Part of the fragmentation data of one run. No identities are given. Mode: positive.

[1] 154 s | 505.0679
m/z 86.0550 8, 136.0114 24, 229.0481 100, 230.0506 11, 249.0430 10, 277.0252 4

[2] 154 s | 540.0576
m/z 86.0552 16, 125.9951 5, 141.0350 6, 155.0450 12, 183.0281 7, 183.0633 10, 200.0462 62, 201.0487 6, 211.0449 8, 215.0388 100, 216.0411 11, 228.0282 20, 308.0527 10, 316.0411 6, 391.0513 4, 409.0536 5, 418.0477 5, 537.0534 5

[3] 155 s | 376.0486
m/z 86.0552 7, 120.0243 30, 185.0795 7, 213.0600 5, 217.0325 19, 229.0482 100, 230.0505 10, 245.0151 21, 376.0490 31

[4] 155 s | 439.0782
m/z 86.0533 49, 98.0107 5, 116.0131 30, 125.9914 5, 183.0601 55, 184.0622 8, 185.0743 6, 211.0412 100, 212.0431 13, 213.0551 13, 229.0430 38, 230.0451 5, 324.0702 65, 325.0724 10, 326.0493 42, 327.0507 6, 342.0712 6, 439.0778 86

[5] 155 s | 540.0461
m/z 86.0531 14, 141.0327 5, 155.0417 12, 183.0235 7, 183.0606 11, 195.0172 6, 200.0419 63, 201.0441 6, 211.0412 8, 215.0341 100, 216.0357 10, 228.0228 18, 294.0367 5, 308.0468 7, 316.0327 8, 409.0430 6, 418.0394 6, 537.0424 6

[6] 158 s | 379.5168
m/z 84.0012 24, 102.0026 55, 118.0259 100, 120.0188 43, 141.0309 11, 143.0449 58, 169.0126 15, 171.0262 45, 183.0195 17, 199.0070 24, 217.0239 85, 218.0277 11, 226.9883 56, 229.0034 31, 245.0047 75, 268.0309 62, 326.0078 16, 344.0086 70

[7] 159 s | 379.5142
m/z 84.0002 30, 86.0498 31, 102.0021 52, 118.0251 98, 120.0185 73, 143.0432 62, 169.0459 20, 171.0246 56, 183.0202 27, 199.0041 28, 217.0220 100, 226.9877 56, 229.0032 26, 244.0013 23, 245.0038 74, 268.0291 53, 326.0056 27, 344.0077 78

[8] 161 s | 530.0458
m/z 86.0550 4, 120.0214 6, 127.0251 14, 155.0067 18, 229.0457 100, 230.0477 11, 274.0233 3, 302.0064 10, 376.0464 7, 399.0135 5, 530.0439 16

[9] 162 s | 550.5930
m/z 127.0400 5, 133.0118 4, 136.0255 25, 155.0246 16, 183.0818 9, 213.0094 9, 217.0540 13, 230.0295 100, 231.0314 11, 235.0585 16, 245.0387 9, 252.0417 4, 263.0429 8, 337.1006 12, 360.0617 4, 365.0852 18, 366.0880 4, 399.0581 4

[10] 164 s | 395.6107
m/z 86.0735 58, 116.0385 69, 120.0496 60, 136.0405 72, 144.0401 34, 145.0374 68, 156.0406 41, 157.0354 64, 168.0368 44, 183.0437 28, 203.0344 25, 217.0404 76, 217.0801 80, 229.0406 100, 229.0948 63, 245.0656 31, 261.0566 26, 394.0805 39

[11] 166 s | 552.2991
m/z 86.0834 14, 183.1230 25, 184.1250 4, 211.1142 31, 212.1170 5, 229.1220 100, 230.0811 14, 230.1247 11, 324.1832 26, 325.1847 3, 342.1901 9, 421.2238 3, 439.2302 9, 552.2987 91

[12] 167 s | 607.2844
m/z 86.0875 10, 116.0601 6, 120.0691 7, 133.0474 5, 136.0628 20, 155.0682 12, 183.1330 14, 185.1479 13, 213.0675 5, 213.1415 13, 217.1158 12, 229.1355 6, 230.0941 100, 231.0946 12, 245.1056 7, 337.1935 5, 365.1855 11, 594.2775 8

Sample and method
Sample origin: Raoultella ornithinolytica
Acquired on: maXis 4G
Medium: tryptic soy broth
Extract: solid-phase extraction, methanol eluate
Material: culture supernatant
Project: AMG Bloom Attack
Keywords: bacteria, cultures, bloom
Repository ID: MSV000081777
